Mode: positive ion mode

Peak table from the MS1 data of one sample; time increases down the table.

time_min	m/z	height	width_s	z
15.19	649.643	2.0e1	6	-
15.19	532.504	2.0e1	4	-
15.19	523.247	1.8e1	4	-
15.19	401.287	1.7e1	8	-
15.19	494.812	1.5e1	3	-
15.20	630.603	2.4e1	9	-
15.20	241.889	2.2e1	6	-
15.20	605.584	2.0e1	4	-
15.20	207.021	1.8e1	6	-
15.20	641.131	1.6e1	4	-
15.20	659.646	1.2e1	6	-
15.20	165.996	4.2e1	28	-
15.20	564.550	3.8e1	6	-
15.20	568.587	3.0e1	11	-
15.20	569.588	1.9e1	4	-
15.21	165.993	3.8e1	5	-
15.21	651.662	1.5e1	7	-
15.21	178.998	1.4e1	9	-
15.21	478.445	1.2e1	10	-
15.22	314.284	3.6e1	9	-
15.22	508.278	3.2e1	7	-
15.22	114.018	2.8e1	28	-
15.22	582.596	2.4e1	8	-
15.22	644.632	2.2e1	5	-
15.22	518.472	1.8e1	4	-
15.22	621.610	1.7e1	3	-
15.22	492.460	1.6e1	3	-
15.22	690.693	1.4e1	5	-
15.22	599.409	1.2e1	4	-
15.23	591.262	5.3e1	3	1
15.23	590.573	3.5e1	11	-
15.23	338.351	3.1e1	5	-
15.23	512.518	2.7e1	14	-
15.23	602.576	2.4e1	12	-
15.23	498.504	2.3e1	6	-
15.23	154.976	1.2e1	4	-
15.24	560.519	3.0e1	8	-
15.24	534.503	2.9e1	3	-
15.24	113.971	1.9e1	15	-
15.24	589.559	1.4e1	6	-
15.24	587.541	1.3e1	2	-
15.25	223.993	4.6e1	8	-
15.25	604.584	3.3e1	6	-
15.25	554.571	2.7e1	4	-
15.25	113.967	2.0e1	5	-
15.25	580.218	1.5e1	3	-
15.25	504.452	1.4e1	7	-
15.25	687.133	1.3e1	4	-
15.25	186.984	5.3e1	12	-
15.25	145.961	5.1e1	10	-
15.25	101.011	4.4e1	18	-
15.25	245.889	4.1e1	4	-
15.25	538.535	3.4e1	15	-
15.25	511.506	2.0e1	6	-
15.25	561.530	1.8e1	3	-
15.25	649.659	1.7e1	6	-
15.25	523.258	1.7e1	4	-
15.25	663.657	1.7e1	5	-
15.25	715.202	1.7e1	11	-
15.25	702.554	1.2e1	4	-
15.25	445.322	1.1e1	5	-
15.26	101.509	5.0e1	17	-
15.26	562.543	3.5e1	9	-
15.26	622.624	3.3e1	9	-
15.26	596.616	2.8e1	7	-
15.26	579.575	2.7e1	4	-
15.26	482.465	2.5e1	3	-
15.26	565.556	2.4e1	7	-
15.26	535.508	1.9e1	6	-
15.26	664.682	1.8e1	4	-
15.27	636.653	2.9e1	5	-
15.27	646.629	2.8e1	6	-
15.27	672.649	2.1e1	2	-
15.27	102.132	1.5e1	4	-
15.28	117.961	3.0e1	18	-
15.28	103.960	2.1e1	18	-
15.28	591.564	2.1e1	5	-
15.28	156.995	2.0e1	5	-
15.28	553.552	1.8e1	12	-
15.29	338.347	2.8e1	8	-
15.29	650.659	2.7e1	5	-
15.29	100.964	2.3e1	7	-
15.29	623.625	1.9e1	4	-
15.29	598.544	1.4e1	5	-
15.30	526.536	2.9e1	5	-
15.30	628.562	2.3e1	5	-
15.30	286.908	2.1e1	11	-
15.30	581.589	2.1e1	4	-
15.30	539.208	1.8e1	3	-
15.30	688.659	1.6e1	7	-
15.30	661.640	1.4e1	4	-
15.31	634.626	3.4e1	5	-
15.31	508.284	3.2e1	6	-
15.31	630.605	3.0e1	5	-
15.31	674.674	2.1e1	7	-
15.31	167.988	2.0e1	14	-
15.31	371.102	1.5e1	3	-
15.31	692.693	1.5e1	4	-
15.31	590.421	1.3e1	5	-
15.31	145.958	4.9e1	12	-
15.31	574.538	3.5e1	14	-
15.31	138.985	3.1e1	5	-
15.31	592.278	2.9e1	4	-
15.31	660.650	2.2e1	8	-
15.31	468.452	1.9e1	3	-
15.31	505.270	1.5e1	4	-
15.31	113.519	1.5e1	23	-
15.32	142.994	4.5e1	25	-
15.32	554.563	3.2e1	10	1
15.32	618.601	2.9e1	7	-
15.32	563.533	2.8e1	4	-
15.32	124.971	1.4e1	7	-
15.32	335.283	1.3e1	5	-
15.32	207.023	1.2e1	4	-
15.32	137.969	1.1e1	10	-
15.32	491.442	1.1e1	9	-
15.33	538.533	4.1e1	4	-
15.33	540.558	3.6e1	12	-
15.33	537.523	3.3e1	9	-
15.33	453.789	3.1e1	4	-
15.33	593.580	2.4e1	6	-
15.33	621.607	2.1e1	5	-
15.33	530.466	1.3e1	3	-
15.33	125.976	1.2e1	10	-
15.34	600.419	2.5e1	3	-
15.34	156.998	2.4e1	5	-
15.34	547.504	2.2e1	3	-
15.34	494.816	2.0e1	6	-
15.34	244.894	2.0e1	4	-
15.34	509.494	1.9e1	4	-
15.34	599.420	1.9e1	4	-
15.34	645.622	1.8e1	3	-
15.34	584.496	1.8e1	5	-
15.34	684.653	1.3e1	6	1
15.34	380.341	1.3e1	8	-
15.35	284.920	4.0e1	6	-
15.35	594.606	3.6e1	4	-
15.35	568.583	2.7e1	3	-
15.35	441.332	2.5e1	5	-
15.35	579.560	2.3e1	4	-
15.35	520.485	2.0e1	5	-
15.35	182.198	1.9e1	8	-
15.35	633.425	1.8e1	3	-
15.35	927.262	1.5e1	6	-
15.35	500.510	1.2e1	5	-
15.36	604.580	4.1e1	9	-
15.36	546.502	3.1e1	6	-
15.36	539.544	2.8e1	20	-
15.36	624.643	2.8e1	5	-
15.36	676.663	2.7e1	2	1
15.36	658.628	2.5e1	17	1
15.36	561.525	2.1e1	8	-
15.36	656.617	1.7e1	5	-
15.36	302.986	1.5e1	4	-
15.36	154.970	1.2e1	16	-
15.36	648.656	3.3e1	5	-
15.36	611.632	2.1e1	5	-
15.36	647.626	1.9e1	6	-
15.36	313.910	1.8e1	8	-
15.36	182.194	1.8e1	14	-
15.37	660.647	3.2e1	4	-
15.37	532.493	2.4e1	6	-
15.37	702.699	1.6e1	3	-
15.38	538.541	4.3e1	5	-
15.38	548.523	4.2e1	14	-
15.38	117.964	2.5e1	21	-
15.38	401.287	1.9e1	4	-
15.38	545.477	1.6e1	3	-
15.39	672.647	2.7e1	7	-
15.39	586.527	2.0e1	9	-
15.39	609.623	2.0e1	4	-
15.39	509.483	1.8e1	4	-
15.40	552.553	5.6e1	11	-
15.40	664.680	2.6e1	6	-
15.40	581.586	2.1e1	6	-
15.40	494.478	2.1e1	5	-
15.40	480.463	1.7e1	5	-
15.40	542.213	1.3e1	3	-
15.41	186.986	4.8e1	13	-
15.41	662.663	3.5e1	14	-
15.41	618.590	3.1e1	9	-
15.41	525.522	2.5e1	4	-
15.41	466.425	1.9e1	6	-
15.41	485.291	1.7e1	4	-
15.41	714.696	1.5e1	4	-
15.41	487.368	1.3e1	5	-
15.41	443.334	1.2e1	4	-
15.42	522.507	4.1e1	24	-
15.42	646.624	3.2e1	5	-
15.42	512.521	3.1e1	13	-
15.42	575.536	2.6e1	5	-
15.42	484.485	2.3e1	11	-
15.42	607.613	2.3e1	7	-
15.42	595.610	2.1e1	3	-
15.42	244.892	2.0e1	7	-
15.42	158.965	1.3e1	8	-
15.42	504.456	1.1e1	4	-
15.42	610.630	4.4e1	4	-
15.42	560.521	3.3e1	6	-
15.42	638.653	3.0e1	8	-
15.42	637.643	1.9e1	4	-
15.42	654.596	1.6e1	6	-
15.42	542.571	1.6e1	6	-
15.42	136.027	1.3e1	7	-
15.42	102.131	1.3e1	9	-
15.43	596.615	3.5e1	18	-
15.43	624.654	2.7e1	3	-
15.43	480.455	2.2e1	9	-
15.43	256.913	2.2e1	4	-
15.43	541.557	2.0e1	5	-
15.43	927.248	1.8e1	6	-
15.43	518.470	1.6e1	8	-
15.43	547.517	1.3e1	3	-
15.44	568.583	3.8e1	4	-
15.44	606.602	3.8e1	18	-
15.44	678.693	2.9e1	5	-
15.44	652.656	2.7e1	6	-
15.45	608.609	3.9e1	6	-
15.45	650.658	3.6e1	4	-
15.45	674.659	2.9e1	10	-
15.45	527.549	1.7e1	5	-
15.45	112.087	1.5e1	6	-
15.45	712.663	1.4e1	7	-
15.46	622.632	4.5e1	12	-
15.46	638.668	3.0e1	10	-
15.46	607.599	2.9e1	4	-
15.46	509.497	2.2e1	6	-
15.46	598.515	1.3e1	5	-
15.46	101.963	1.3e1	5	-
15.47	534.507	3.9e1	3	-
15.47	702.692	2.0e1	4	-
15.47	533.496	1.4e1	6	-
15.47	453.784	2.9e1	6	-
15.47	700.676	2.1e1	4	-
15.47	124.969	1.3e1	5	-
15.48	538.536	4.6e1	5	-
15.48	560.530	3.1e1	5	-
15.48	100.961	2.5e1	8	-
15.48	633.610	1.8e1	3	-
15.48	156.992	1.6e1	4	-
15.48	689.670	1.5e1	6	-
15.48	470.478	1.3e1	6	-
15.49	578.562	5.1e1	4	-
15.49	562.539	4.4e1	7	-
15.49	639.650	1.6e1	8	-
15.49	244.888	1.6e1	9	-
15.49	183.965	1.6e1	5	-
15.49	337.284	1.4e1	6	-
15.49	928.248	1.4e1	7	-
15.49	472.494	1.3e1	7	-
15.50	145.961	4.4e1	6	-
15.50	620.625	3.4e1	5	-
15.50	565.553	3.1e1	7	-
15.50	593.584	2.7e1	4	-
15.50	544.491	2.0e1	8	-
15.50	182.193	2.0e1	3	-
15.50	663.479	1.6e1	6	-
15.50	684.661	1.6e1	4	-
15.50	500.523	1.4e1	8	-
15.51	636.653	4.5e1	11	-
15.51	524.529	4.1e1	5	-
15.51	600.552	2.5e1	8	-
15.51	686.652	2.4e1	7	-
15.51	657.613	1.7e1	2	-
15.51	101.968	1.3e1	6	-
15.52	165.994	3.4e1	11	-
15.52	537.515	2.3e1	4	-
15.52	623.630	2.2e1	5	-
15.52	581.576	2.2e1	4	-
15.52	511.515	2.1e1	6	-
15.52	535.507	2.1e1	5	-
15.52	587.547	1.7e1	4	-
15.52	542.566	1.7e1	3	-
15.52	521.493	1.5e1	9	-
15.52	102.129	1.3e1	4	-
15.52	228.197	1.3e1	6	-
15.52	706.727	1.2e1	3	-
15.53	648.648	4.2e1	5	-
15.53	597.626	2.7e1	3	-
15.53	658.616	2.5e1	3	-
15.53	579.575	2.4e1	5	-
15.53	663.656	2.3e1	10	-
15.53	591.579	2.3e1	5	-
15.53	385.295	1.7e1	3	-
15.53	217.109	1.1e1	6	-
15.53	338.342	5.3e1	3	-
15.53	650.667	3.7e1	5	-
15.53	496.491	3.2e1	9	-
15.53	715.205	2.1e1	16	-
15.53	698.656	1.6e1	4	-
15.53	241.889	1.5e1	4	-
15.53	399.311	1.1e1	5	-
15.54	550.540	5.4e1	11	-
15.54	186.984	3.9e1	10	-
15.54	634.636	3.7e1	3	-
15.54	660.644	3.6e1	7	-
15.54	694.723	1.7e1	4	-
15.55	630.611	3.6e1	10	-
15.55	614.566	3.4e1	7	-
15.55	146.985	3.1e1	31	-
15.55	532.496	2.2e1	5	-
15.55	401.297	2.0e1	4	-
15.55	668.622	1.7e1	4	-
15.55	256.922	1.4e1	3	-
15.56	580.587	5.7e1	8	-
15.56	620.613	5.0e1	5	-
15.56	623.618	3.2e1	4	-
15.56	684.639	2.5e1	7	-
15.56	609.621	2.3e1	4	-
15.56	457.333	1.6e1	5	-
15.56	691.697	1.3e1	5	-
15.56	501.380	1.1e1	2	-
15.57	618.601	4.5e1	8	-
15.57	644.613	3.0e1	11	-
15.57	520.487	2.8e1	7	-
15.57	927.254	1.9e1	11	-
15.58	592.584	5.8e1	15	1
15.58	662.656	4.2e1	6	-
15.58	610.638	3.5e1	4	-
15.58	539.535	2.5e1	6	-
15.58	527.536	1.4e1	4	-
15.58	113.973	1.3e1	4	-
15.58	182.967	5.3e1	6	-
15.58	608.618	4.3e1	17	-
15.58	628.578	3.4e1	6	-
15.58	649.641	2.6e1	11	-
15.58	679.678	2.3e1	6	-
15.58	663.671	2.2e1	5	-
15.58	357.269	2.1e1	5	-
15.58	586.542	2.1e1	4	-
15.58	583.601	2.1e1	11	-
15.58	659.627	1.9e1	7	-
15.58	408.351	1.8e1	3	-
15.59	627.558	1.4e1	4	-
15.59	513.516	1.3e1	6	-
15.60	534.502	3.5e1	8	-
15.60	651.652	3.4e1	5	-
15.60	607.606	3.2e1	5	-
15.60	688.670	2.7e1	10	-
15.60	542.561	2.4e1	8	-
15.60	702.685	1.9e1	5	-
15.60	598.630	1.8e1	6	-
15.61	140.999	5.9e1	21	-
15.61	610.623	4.4e1	6	-
15.61	560.517	2.8e1	4	-
15.61	549.521	2.7e1	16	-
15.61	453.792	2.3e1	11	-
15.61	508.265	1.5e1	5	-
15.61	456.457	1.1e1	7	-
15.62	498.500	2.9e1	8	-
15.62	146.984	2.9e1	5	-
15.62	732.750	1.2e1	6	-
15.63	620.620	4.7e1	4	-
15.63	648.652	4.3e1	4	-
15.63	565.546	3.3e1	4	-
15.63	619.603	3.2e1	8	-
15.63	656.619	2.1e1	3	-
15.63	639.670	1.5e1	6	-
15.63	708.742	1.3e1	6	-
15.63	481.467	1.3e1	8	-
15.64	145.960	4.5e1	9	-
15.64	602.563	4.2e1	10	-
15.64	245.887	3.7e1	4	-
15.64	630.595	3.5e1	5	1
15.64	672.643	2.8e1	9	-
15.64	689.689	1.5e1	5	-
15.64	636.637	5.4e1	6	-
15.64	536.521	5.0e1	27	-
15.64	524.520	4.3e1	13	1
15.64	591.566	3.6e1	6	-
15.64	574.536	3.5e1	6	-
15.64	579.571	3.3e1	4	-
15.64	577.556	3.0e1	9	-
15.64	553.561	2.9e1	7	-
15.64	633.609	2.6e1	8	-
15.64	677.679	2.1e1	4	-
15.64	511.512	1.8e1	4	-
15.64	102.131	1.4e1	3	-
15.65	624.644	3.7e1	10	-
15.65	658.621	3.5e1	4	-
15.65	603.565	2.9e1	10	-
15.65	567.565	2.7e1	4	-
15.65	528.557	2.3e1	3	-
15.65	523.506	2.3e1	12	-
15.65	478.436	1.7e1	5	-
15.65	371.288	1.4e1	7	-
15.65	751.527	1.3e1	8	-
15.66	522.501	4.0e1	10	-
15.66	635.626	3.9e1	10	-
15.66	526.532	3.9e1	15	-
15.66	284.919	3.1e1	4	-
15.66	614.558	2.7e1	3	-
15.66	484.501	1.5e1	5	-
15.67	576.555	5.5e1	4	-
15.67	646.621	3.9e1	8	-
15.67	581.588	3.5e1	11	-
15.67	644.606	3.5e1	5	1
15.67	506.476	2.4e1	9	-
15.67	528.421	1.5e1	6	-
15.68	385.345	4.0e1	5	-
